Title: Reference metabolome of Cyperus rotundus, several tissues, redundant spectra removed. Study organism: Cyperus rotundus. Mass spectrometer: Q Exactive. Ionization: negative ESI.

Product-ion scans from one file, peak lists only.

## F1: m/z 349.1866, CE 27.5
| m/z | rel. int. |
|---|---|
| 58.005 | 1 |
| 59.013 | 38 |
| 71.013 | 19 |
| 72.992 | 2 |
| 73.028 | 1 |
| 83.013 | 1 |
| 85.028 | 5 |
| 87.008 | 2 |
| 89.023 | 14 |
| 95.013 | 1 |
| 101.023 | 12 |
| 113.023 | 6 |
| 119.034 | 5 |
| 141.128 | 30 |
| 142.131 | 1 |
| 169.123 | 5 |
| 183.139 | 2 |
| 187.133 | 55 |
| 188.137 | 3 |
| 229.144 | 1 |
| 349.187 | 100 |

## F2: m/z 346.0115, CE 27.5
| m/z | rel. int. |
|---|---|
| 59.012 | 9 |
| 61.987 | 100 |
| 127.139 | 3 |
| 203.021 | 3 |
| 203.999 | 30 |

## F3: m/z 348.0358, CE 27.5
| m/z | rel. int. |
|---|---|
| 59.012 | 48 |
| 69.930 | 66 |
| 71.012 | 18 |
| 113.023 | 21 |
| 125.023 | 21 |
| 132.926 | 16 |
| 133.029 | 18 |
| 151.002 | 25 |
| 154.998 | 23 |
| 159.852 | 21 |
| 159.867 | 18 |
| 215.124 | 18 |
| 285.040 | 100 |
| 315.052 | 23 |

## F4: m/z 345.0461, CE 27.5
| m/z | rel. int. |
|---|---|
| 65.002 | 7 |
| 69.990 | 3 |
| 83.012 | 4 |
| 93.033 | 4 |
| 107.013 | 11 |
| 109.028 | 3 |
| 121.028 | 50 |
| 123.008 | 3 |
| 124.016 | 5 |
| 125.023 | 4 |
| 139.039 | 9 |
| 141.018 | 3 |
| 151.003 | 100 |
| 152.006 | 4 |
| 165.018 | 6 |
| 166.998 | 4 |
| 169.013 | 74 |
| 183.029 | 4 |
| 207.029 | 3 |
| 225.039 | 4 |
| 327.072 | 5 |
| 345.046 | 16 |

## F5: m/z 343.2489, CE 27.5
| m/z | rel. int. |
|---|---|
| 59.012 | 3 |
| 69.033 | 1 |
| 69.937 | 2 |
| 97.065 | 1 |
| 99.080 | 8 |
| 121.101 | 4 |
| 125.096 | 2 |
| 127.112 | 1 |
| 137.096 | 2 |
| 139.112 | 1 |
| 171.102 | 31 |
| 172.105 | 2 |
| 193.123 | 11 |
| 211.134 | 3 |
| 225.149 | 19 |
| 226.152 | 2 |
| 243.160 | 7 |
| 293.212 | 2 |
| 311.021 | 1 |
| 311.223 | 1 |
| 313.036 | 3 |
| 343.249 | 100 |

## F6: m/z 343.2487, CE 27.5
| m/z | rel. int. |
|---|---|
| 59.013 | 5 |
| 71.012 | 2 |
| 83.049 | 1 |
| 99.080 | 7 |
| 121.028 | 2 |
| 121.101 | 4 |
| 123.007 | 1 |
| 125.096 | 2 |
| 137.096 | 1 |
| 139.112 | 1 |
| 171.102 | 28 |
| 193.123 | 13 |
| 211.134 | 3 |
| 225.149 | 17 |
| 226.153 | 2 |
| 243.160 | 6 |
| 285.040 | 1 |
| 293.213 | 2 |
| 313.035 | 5 |
| 325.240 | 1 |
| 328.056 | 1 |
| 343.249 | 100 |

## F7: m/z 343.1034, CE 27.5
| m/z | rel. int. |
|---|---|
| 59.013 | 11 |
| 71.013 | 3 |
| 95.013 | 6 |
| 101.023 | 2 |
| 121.028 | 4 |
| 123.008 | 100 |
| 124.016 | 33 |
| 137.023 | 3 |
| 138.031 | 67 |
| 139.003 | 3 |
| 139.039 | 54 |
| 140.042 | 3 |
| 151.039 | 3 |
| 166.027 | 3 |
| 181.049 | 4 |
| 193.050 | 3 |
| 313.037 | 4 |
| 328.057 | 2 |

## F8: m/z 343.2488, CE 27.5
| m/z | rel. int. |
|---|---|
| 59.013 | 8 |
| 71.013 | 2 |
| 89.023 | 2 |
| 121.028 | 2 |
| 121.101 | 10 |
| 123.008 | 2 |
| 127.112 | 3 |
| 137.096 | 2 |
| 139.112 | 9 |
| 165.092 | 2 |
| 171.102 | 75 |
| 172.105 | 3 |
| 202.099 | 2 |
| 261.113 | 3 |
| 270.016 | 2 |
| 285.040 | 3 |
| 293.210 | 2 |
| 313.036 | 6 |
| 343.249 | 100 |

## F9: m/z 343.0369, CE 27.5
| m/z | rel. int. |
|---|---|
| 59.012 | 100 |
| 157.034 | 6 |
| 159.013 | 3 |
| 201.025 | 64 |
| 202.026 | 5 |

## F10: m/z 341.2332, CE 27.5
| m/z | rel. int. |
|---|---|
| 59.012 | 15 |
| 69.033 | 3 |
| 71.013 | 10 |
| 71.017 | 1 |
| 84.020 | 14 |
| 85.028 | 2 |
| 89.023 | 11 |
| 97.028 | 4 |
| 97.065 | 9 |
| 99.044 | 4 |
| 101.023 | 4 |
| 113.023 | 3 |
| 119.034 | 3 |
| 171.102 | 26 |
| 179.055 | 4 |
| 183.138 | 5 |
| 193.123 | 13 |
| 211.133 | 6 |
| 225.149 | 17 |
| 243.159 | 8 |
| 291.196 | 2 |
| 341.233 | 100 |

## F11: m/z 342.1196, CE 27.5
| m/z | rel. int. |
|---|---|
| 59.013 | 14 |
| 68.013 | 2 |
| 123.032 | 8 |
| 138.055 | 100 |
| 139.059 | 4 |
| 180.066 | 5 |
| 300.109 | 2 |
| 342.119 | 8 |

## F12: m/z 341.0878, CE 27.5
| m/z | rel. int. |
|---|---|
| 59.013 | 20 |
| 71.013 | 12 |
| 73.028 | 4 |
| 85.028 | 3 |
| 89.023 | 8 |
| 101.023 | 7 |
| 113.023 | 5 |
| 119.034 | 3 |
| 119.049 | 6 |
| 135.044 | 10 |
| 137.023 | 100 |
| 138.027 | 3 |
| 138.055 | 11 |
| 179.034 | 13 |
| 281.103 | 3 |
| 341.083 | 6 |

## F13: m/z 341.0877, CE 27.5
| m/z | rel. int. |
|---|---|
| 59.012 | 16 |
| 71.013 | 12 |
| 85.028 | 5 |
| 89.023 | 14 |
| 101.023 | 6 |
| 113.023 | 4 |
| 119.034 | 5 |
| 134.036 | 3 |
| 135.044 | 91 |
| 136.048 | 3 |
| 137.023 | 2 |
| 138.055 | 4 |
| 161.023 | 2 |
| 179.034 | 100 |
| 180.038 | 5 |
| 223.045 | 2 |
| 341.088 | 7 |

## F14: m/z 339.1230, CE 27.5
| m/z | rel. int. |
|---|---|
| 59.012 | 3 |
| 63.023 | 3 |
| 65.002 | 9 |
| 93.033 | 6 |
| 109.065 | 5 |
| 119.049 | 76 |
| 120.052 | 3 |
| 131.085 | 3 |
| 133.065 | 22 |
| 151.075 | 9 |
| 175.075 | 8 |
| 176.011 | 7 |
| 191.071 | 2 |
| 219.066 | 52 |
| 220.069 | 4 |
| 233.082 | 3 |
| 237.076 | 2 |
| 245.082 | 4 |
| 339.123 | 100 |

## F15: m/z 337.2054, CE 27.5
| m/z | rel. int. |
|---|---|
| 69.999 | 2 |
| 70.002 | 2 |
| 79.956 | 9 |
| 95.951 | 2 |
| 96.959 | 79 |
| 122.974 | 3 |
| 337.205 | 100 |

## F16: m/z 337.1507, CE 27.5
| m/z | rel. int. |
|---|---|
| 59.013 | 100 |
| 71.012 | 3 |
| 71.080 | 2 |
| 72.992 | 2 |
| 85.028 | 7 |
| 99.008 | 3 |
| 125.023 | 4 |
| 163.039 | 2 |
| 191.056 | 3 |

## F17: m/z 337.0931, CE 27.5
| m/z | rel. int. |
|---|---|
| 59.012 | 2 |
| 85.028 | 8 |
| 87.007 | 3 |
| 93.033 | 7 |
| 119.049 | 2 |
| 163.039 | 2 |
| 173.045 | 2 |
| 191.055 | 100 |
| 192.059 | 4 |

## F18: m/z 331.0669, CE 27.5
| m/z | rel. int. |
|---|---|
| 57.033 | 4 |
| 65.002 | 11 |
| 81.033 | 6 |
| 83.012 | 14 |
| 97.028 | 8 |
| 107.013 | 13 |
| 121.028 | 6 |
| 125.023 | 52 |
| 137.024 | 6 |
| 149.024 | 10 |
| 151.003 | 52 |
| 163.003 | 9 |
| 165.019 | 13 |
| 168.005 | 7 |
| 169.013 | 46 |
| 175.003 | 5 |
| 193.014 | 61 |
| 211.024 | 100 |
| 223.024 | 18 |
| 241.035 | 22 |
| 313.057 | 5 |
| 331.067 | 63 |

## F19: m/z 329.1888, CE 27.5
| m/z | rel. int. |
|---|---|
| 59.012 | 11 |
| 70.102 | 7 |
| 78.958 | 8 |
| 147.044 | 4 |
| 148.052 | 6 |
| 152.995 | 14 |
| 180.042 | 3 |
| 183.080 | 4 |
| 184.088 | 4 |
| 185.060 | 4 |
| 201.092 | 100 |
| 202.095 | 9 |
| 245.081 | 41 |
| 270.162 | 10 |
| 279.233 | 6 |
| 285.186 | 11 |
| 293.214 | 4 |
| 294.182 | 3 |
| 314.152 | 21 |
| 315.154 | 3 |

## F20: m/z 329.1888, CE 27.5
| m/z | rel. int. |
|---|---|
| 59.012 | 11 |
| 70.102 | 7 |
| 78.958 | 8 |
| 147.044 | 4 |
| 148.052 | 6 |
| 152.995 | 14 |
| 180.042 | 3 |
| 183.080 | 4 |
| 184.088 | 4 |
| 185.060 | 4 |
| 201.092 | 100 |
| 202.095 | 9 |
| 245.081 | 41 |
| 270.162 | 10 |
| 279.233 | 6 |
| 285.186 | 11 |
| 293.214 | 4 |
| 294.182 | 3 |
| 314.152 | 21 |
| 315.154 | 3 |

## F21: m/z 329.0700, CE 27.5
| m/z | rel. int. |
|---|---|
| 56.979 | 7 |
| 59.013 | 6 |
| 63.961 | 16 |
| 72.992 | 10 |
| 73.982 | 4 |
| 74.990 | 53 |
| 87.007 | 9 |
| 117.972 | 7 |
| 135.983 | 85 |
| 136.991 | 26 |
| 160.016 | 21 |
| 161.023 | 5 |
| 175.039 | 20 |
| 192.996 | 38 |
| 193.050 | 4 |
| 194.002 | 6 |
| 208.019 | 11 |
| 209.027 | 24 |
| 223.044 | 8 |
| 241.054 | 100 |
| 242.056 | 6 |
| 329.070 | 9 |

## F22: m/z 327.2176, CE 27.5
| m/z | rel. int. |
|---|---|
| 59.013 | 3 |
| 69.033 | 5 |
| 119.086 | 7 |
| 125.096 | 5 |
| 127.112 | 3 |
| 135.080 | 2 |
| 137.096 | 30 |
| 171.102 | 100 |
| 172.105 | 5 |
| 201.113 | 23 |
| 213.112 | 4 |
| 239.166 | 2 |
| 291.196 | 4 |
| 309.207 | 8 |
| 327.218 | 49 |

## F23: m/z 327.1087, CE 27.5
| m/z | rel. int. |
|---|---|
| 59.013 | 31 |
| 71.013 | 23 |
| 72.992 | 5 |
| 85.028 | 4 |
| 89.023 | 18 |
| 95.013 | 3 |
| 101.023 | 14 |
| 113.023 | 8 |
| 119.034 | 8 |
| 119.049 | 3 |
| 123.044 | 3 |
| 147.044 | 100 |
| 148.047 | 5 |
| 165.055 | 17 |
| 327.108 | 58 |

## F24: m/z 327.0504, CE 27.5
| m/z | rel. int. |
|---|---|
| 77.038 | 2 |
| 79.018 | 2 |
| 109.028 | 4 |
| 119.049 | 4 |
| 121.028 | 4 |
| 125.023 | 3 |
| 133.028 | 29 |
| 135.044 | 4 |
| 147.044 | 2 |
| 149.024 | 3 |
| 163.039 | 8 |
| 165.018 | 4 |
| 175.039 | 5 |
| 191.034 | 3 |
| 193.013 | 3 |
| 199.040 | 2 |
| 213.055 | 2 |
| 284.033 | 16 |
| 297.040 | 2 |
| 298.048 | 6 |
| 299.056 | 24 |
| 327.051 | 100 |

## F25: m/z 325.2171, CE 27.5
| m/z | rel. int. |
|---|---|
| 59.012 | 6 |
| 79.956 | 2 |
| 149.096 | 96 |
| 150.100 | 6 |
| 163.112 | 100 |
| 164.115 | 4 |
| 170.003 | 2 |
| 183.011 | 75 |
| 184.018 | 8 |
| 193.070 | 3 |
| 197.027 | 4 |
| 216.009 | 5 |
| 325.218 | 80 |

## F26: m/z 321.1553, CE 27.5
| m/z | rel. int. |
|---|---|
| 59.012 | 100 |
| 71.013 | 3 |
| 89.023 | 3 |

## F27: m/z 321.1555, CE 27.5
| m/z | rel. int. |
|---|---|
| 59.013 | 42 |
| 71.013 | 22 |
| 72.992 | 2 |
| 83.013 | 2 |
| 85.028 | 5 |
| 87.007 | 2 |
| 89.023 | 18 |
| 95.013 | 2 |
| 101.023 | 15 |
| 113.023 | 9 |
| 113.096 | 30 |
| 119.034 | 7 |
| 141.091 | 6 |
| 143.107 | 2 |
| 155.107 | 3 |
| 159.102 | 71 |
| 160.105 | 2 |
| 201.112 | 2 |
| 321.155 | 100 |

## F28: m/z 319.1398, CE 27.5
| m/z | rel. int. |
|---|---|
| 55.017 | 2 |
| 57.033 | 2 |
| 58.005 | 2 |
| 59.013 | 37 |
| 71.013 | 28 |
| 72.992 | 3 |
| 73.028 | 4 |
| 83.012 | 3 |
| 85.028 | 9 |
| 89.023 | 17 |
| 95.013 | 2 |
| 101.023 | 20 |
| 111.080 | 22 |
| 113.023 | 11 |
| 119.034 | 8 |
| 136.076 | 2 |
| 138.055 | 4 |
| 139.075 | 6 |
| 157.086 | 76 |
| 158.090 | 3 |
| 161.044 | 2 |
| 319.140 | 100 |

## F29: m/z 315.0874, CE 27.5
| m/z | rel. int. |
|---|---|
| 79.018 | 16 |
| 111.044 | 2 |
| 135.044 | 100 |
| 136.047 | 4 |
| 153.055 | 4 |
| 179.034 | 57 |
| 180.038 | 2 |
| 315.087 | 16 |

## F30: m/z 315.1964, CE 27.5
| m/z | rel. int. |
|---|---|
| 59.013 | 2 |
| 65.002 | 2 |
| 76.892 | 2 |
| 79.054 | 8 |
| 83.049 | 5 |
| 96.959 | 2 |
| 119.086 | 18 |
| 121.065 | 2 |
| 122.943 | 2 |
| 123.044 | 9 |
| 131.086 | 6 |
| 137.096 | 4 |
| 145.101 | 2 |
| 153.055 | 7 |
| 187.149 | 3 |
| 215.971 | 2 |
| 229.902 | 2 |
| 237.166 | 2 |
| 253.196 | 6 |
| 271.207 | 21 |
| 300.027 | 5 |
| 315.196 | 100 |
